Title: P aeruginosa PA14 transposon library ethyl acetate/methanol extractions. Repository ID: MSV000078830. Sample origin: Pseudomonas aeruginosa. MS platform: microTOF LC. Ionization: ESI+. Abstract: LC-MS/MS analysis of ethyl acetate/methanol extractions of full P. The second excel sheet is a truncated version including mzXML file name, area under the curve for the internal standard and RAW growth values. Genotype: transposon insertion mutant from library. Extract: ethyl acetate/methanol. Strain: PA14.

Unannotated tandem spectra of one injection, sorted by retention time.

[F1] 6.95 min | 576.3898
MZ: 89.063; 100.021; 116.015; 133.089; 144.089; 221.139; 240.117; 242.970; 377.208; 465.248; 475.879; 528.468; 543.363; 556.210; 569.321; 573.424; 574.385; 576.387
norm. int.: 1; 1; 1; 1; 1; 2; 1; 1; 1; 1; 1; 1; 1; 1; 1; 1; 1; 100

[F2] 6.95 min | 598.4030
MZ: 158.094; 164.105; 166.103; 177.116; 178.118; 213.072; 256.130; 279.136; 284.166; 299.276; 317.247; 333.193; 399.807; 456.339; 483.474; 555.368; 596.288; 598.402
norm. int.: 2; 2; 2; 7; 2; 2; 2; 2; 1; 2; 2; 2; 2; 2; 2; 3; 3; 100

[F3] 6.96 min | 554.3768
MZ: 155.095; 177.111; 185.075; 195.057; 197.083; 221.045; 221.120; 236.131; 239.054; 245.141; 377.211; 439.229; 491.323; 551.348; 551.634; 551.861; 552.636; 554.373
norm. int.: 1; 2; 1; 2; 2; 2; 1; 2; 1; 1; 1; 2; 1; 3; 2; 2; 2; 100

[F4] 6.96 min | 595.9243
MZ: 101.121; 166.087; 188.114; 235.097; 236.134; 245.221; 277.172; 318.224; 377.212; 427.310; 428.180; 483.263; 491.439; 513.440; 591.393; 592.389; 593.404; 594.417
norm. int.: 28; 100; 35; 34; 32; 33; 35; 30; 49; 26; 24; 40; 30; 28; 41; 52; 96; 32

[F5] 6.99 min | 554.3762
MZ: 133.084; 138.061; 166.087; 177.114; 179.078; 221.048; 236.132; 239.055; 248.131; 258.112; 265.162; 276.122; 286.175; 446.242; 550.611; 551.356; 551.641; 554.373
norm. int.: 2; 1; 1; 2; 2; 1; 5; 2; 2; 2; 1; 1; 2; 2; 1; 2; 3; 100

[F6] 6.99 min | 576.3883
MZ: 122.100; 144.077; 148.080; 211.058; 235.155; 261.158; 304.125; 331.063; 334.190; 364.236; 376.329; 429.460; 445.206; 465.255; 471.334; 537.305; 574.436; 576.390
norm. int.: 3; 4; 3; 3; 3; 3; 3; 3; 4; 5; 5; 3; 3; 4; 3; 3; 4; 100

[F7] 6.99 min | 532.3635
MZ: 80.063; 89.059; 90.064; 118.049; 144.078; 149.144; 165.053; 188.096; 219.183; 229.152; 234.111; 255.182; 289.141; 444.315; 459.258; 472.382; 477.326; 532.362
norm. int.: 3; 5; 5; 4; 5; 4; 4; 3; 4; 4; 4; 4; 3; 3; 3; 3; 3; 100

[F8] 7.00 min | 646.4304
MZ: 207.140; 223.099; 228.142; 234.148; 262.140; 274.144; 278.138; 280.155; 302.140; 320.147; 472.265; 474.282; 532.288; 534.304; 584.392; 586.410; 644.413; 646.428
norm. int.: 9; 13; 8; 10; 11; 11; 9; 23; 10; 15; 12; 10; 8; 11; 17; 14; 69; 100

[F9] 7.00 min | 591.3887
MZ: 130.159; 135.114; 153.046; 280.161; 350.134; 366.160; 367.132; 406.205; 433.299; 461.246; 462.268; 476.366; 479.263; 480.265; 501.380; 517.304; 535.322; 591.387
norm. int.: 2; 2; 3; 2; 3; 2; 4; 2; 2; 2; 2; 2; 32; 7; 2; 2; 3; 100

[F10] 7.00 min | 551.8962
MZ: 119.048; 137.062; 144.082; 161.060; 165.058; 183.064; 184.075; 235.155; 248.128; 298.346; 316.169; 376.198; 377.192; 437.201; 489.314; 548.375; 549.327; 550.360
norm. int.: 24; 41; 27; 41; 37; 40; 24; 24; 43; 29; 24; 38; 48; 30; 49; 32; 100; 31

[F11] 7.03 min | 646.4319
MZ: 207.138; 223.094; 234.151; 235.147; 244.128; 262.141; 280.157; 292.152; 302.137; 320.150; 472.262; 474.280; 526.382; 534.300; 584.394; 586.407; 644.415; 646.430
norm. int.: 6; 10; 16; 6; 7; 14; 29; 6; 10; 9; 18; 16; 7; 6; 13; 17; 50; 100

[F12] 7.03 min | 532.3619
MZ: 107.083; 139.076; 144.082; 148.072; 204.142; 219.172; 243.139; 245.031; 252.157; 255.141; 272.207; 363.263; 375.192; 411.244; 462.789; 487.321; 529.451; 532.355
norm. int.: 3; 4; 4; 3; 5; 3; 2; 4; 3; 3; 2; 2; 3; 2; 3; 3; 7; 100

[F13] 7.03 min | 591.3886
MZ: 188.114; 191.177; 221.177; 286.190; 337.227; 349.117; 367.140; 403.269; 405.345; 461.244; 462.254; 479.260; 480.262; 519.321; 566.706; 577.301; 588.411; 591.384
norm. int.: 2; 2; 3; 2; 2; 2; 6; 2; 2; 3; 3; 26; 7; 2; 2; 3; 3; 100

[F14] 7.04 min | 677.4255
MZ: 122.100; 225.103; 279.092; 288.188; 291.171; 305.171; 307.156; 348.189; 391.200; 393.152; 505.276; 506.277; 566.304; 617.410; 618.155; 674.462; 675.459; 677.420
norm. int.: 7; 7; 13; 7; 7; 9; 7; 7; 10; 18; 48; 11; 11; 22; 9; 16; 11; 100

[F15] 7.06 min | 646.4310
MZ: 205.091; 207.138; 223.097; 234.148; 262.146; 278.140; 280.155; 283.118; 320.148; 414.259; 474.283; 526.397; 534.302; 535.315; 586.407; 587.416; 644.417; 646.429
norm. int.: 6; 6; 29; 10; 18; 6; 22; 5; 7; 8; 16; 8; 11; 5; 24; 10; 28; 100

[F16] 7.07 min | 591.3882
MZ: 136.109; 153.062; 172.121; 242.157; 290.216; 311.214; 333.248; 346.265; 367.141; 378.233; 379.241; 452.265; 461.260; 479.261; 480.266; 549.302; 553.418; 591.391
norm. int.: 4; 4; 4; 6; 5; 4; 4; 4; 7; 6; 4; 4; 10; 24; 5; 4; 6; 100

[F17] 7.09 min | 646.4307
MZ: 153.054; 188.140; 189.127; 216.136; 234.153; 258.148; 260.161; 262.140; 278.135; 280.155; 307.186; 474.286; 478.317; 526.379; 584.366; 586.413; 644.416; 646.427
norm. int.: 10; 11; 12; 16; 9; 11; 10; 19; 9; 33; 11; 19; 10; 14; 10; 20; 15; 100

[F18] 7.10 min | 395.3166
MZ: 91.059; 107.051; 125.061; 149.025; 150.027; 151.030; 152.031; 153.044; 163.078; 167.038; 168.040; 171.061; 220.183; 229.144; 314.257; 347.108; 382.177; 393.214
norm. int.: 5; 5; 10; 83; 100; 7; 4; 16; 4; 12; 10; 11; 5; 3; 3; 5; 3; 3

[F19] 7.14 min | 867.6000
MZ: 171.066; 362.227; 365.191; 413.263; 414.268; 417.296; 474.355; 475.358; 476.357; 477.319; 478.321; 479.329; 865.617
norm. int.: 2; 5; 3; 7; 3; 2; 99; 29; 4; 100; 21; 8; 11

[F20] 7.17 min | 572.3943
MZ: 175.112; 202.124; 203.121; 220.135; 230.116; 248.130; 266.141; 267.147; 288.123; 317.170; 348.139; 400.248; 401.248; 460.266; 461.275; 512.372; 513.377; 572.392
norm. int.: 5; 17; 5; 5; 3; 19; 24; 4; 5; 5; 4; 14; 4; 16; 5; 16; 5; 100

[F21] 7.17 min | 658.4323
MZ: 200.145; 201.129; 219.133; 228.141; 246.149; 247.136; 274.147; 292.155; 310.164; 314.131; 374.156; 426.263; 486.285; 538.387; 546.302; 598.409; 599.420; 658.431
norm. int.: 5; 5; 6; 15; 15; 5; 16; 35; 14; 4; 10; 8; 13; 5; 5; 16; 8; 100

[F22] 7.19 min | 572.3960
MZ: 174.130; 175.112; 202.123; 220.132; 230.118; 248.129; 249.135; 266.139; 267.145; 288.123; 317.173; 348.139; 400.246; 460.270; 461.273; 512.373; 513.374; 572.397
norm. int.: 3; 6; 14; 4; 3; 17; 3; 23; 3; 5; 4; 4; 17; 21; 4; 15; 5; 100

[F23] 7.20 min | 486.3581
MZ: 244.097; 262.105; 374.231; 375.234; 376.228; 486.355
norm. int.: 1; 10; 67; 12; 1; 100

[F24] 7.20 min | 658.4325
MZ: 150.125; 200.146; 201.128; 219.134; 228.140; 246.150; 247.152; 274.148; 292.155; 310.165; 314.143; 374.155; 426.260; 486.279; 546.311; 598.406; 599.416; 658.427
norm. int.: 6; 5; 9; 7; 12; 26; 5; 33; 36; 12; 6; 7; 9; 14; 8; 20; 7; 100

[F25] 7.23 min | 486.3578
MZ: 167.066; 195.066; 262.103; 374.232; 375.235; 376.234; 445.338; 483.371; 486.357
norm. int.: 2; 2; 5; 53; 12; 2; 1; 2; 100

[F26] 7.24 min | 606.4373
MZ: 190.127; 217.121; 235.132; 236.138; 245.116; 258.149; 259.154; 276.159; 277.168; 322.166; 323.168; 336.183; 364.180; 434.289; 435.289; 494.315; 604.458; 606.431
norm. int.: 15; 31; 32; 11; 9; 53; 13; 100; 13; 56; 23; 58; 28; 45; 16; 18; 10; 46

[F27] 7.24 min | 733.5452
MZ: 147.112; 149.028; 248.155; 253.073; 261.184; 273.207; 305.172; 333.108; 340.290; 358.228; 397.276; 412.241; 448.207; 479.391; 489.281; 491.327; 572.396; 733.546
norm. int.: 5; 5; 5; 9; 8; 5; 6; 5; 5; 5; 6; 6; 6; 5; 6; 6; 10; 100

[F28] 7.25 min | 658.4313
MZ: 223.145; 224.142; 246.150; 269.144; 274.145; 292.154; 333.142; 334.133; 353.211; 381.279; 443.332; 465.333; 487.318; 547.339; 577.459; 598.402; 599.436; 658.435
norm. int.: 60; 30; 33; 74; 82; 70; 27; 29; 31; 41; 33; 41; 30; 49; 62; 26; 81; 100

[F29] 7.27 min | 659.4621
MZ: 221.084; 223.144; 251.134; 269.149; 274.138; 292.158; 306.201; 335.205; 353.212; 354.209; 381.274; 443.328; 465.337; 547.331; 577.449; 599.441; 600.443; 659.461
norm. int.: 9; 29; 7; 11; 8; 6; 7; 9; 12; 7; 13; 8; 10; 13; 7; 34; 7; 100

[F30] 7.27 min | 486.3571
MZ: 105.062; 167.140; 175.111; 177.099; 185.101; 262.112; 319.146; 319.248; 335.042; 374.227; 376.243; 377.233; 451.370; 479.335; 482.410; 483.389; 484.389; 486.357
norm. int.: 6; 5; 6; 4; 5; 8; 4; 4; 7; 46; 5; 5; 5; 4; 5; 4; 7; 100
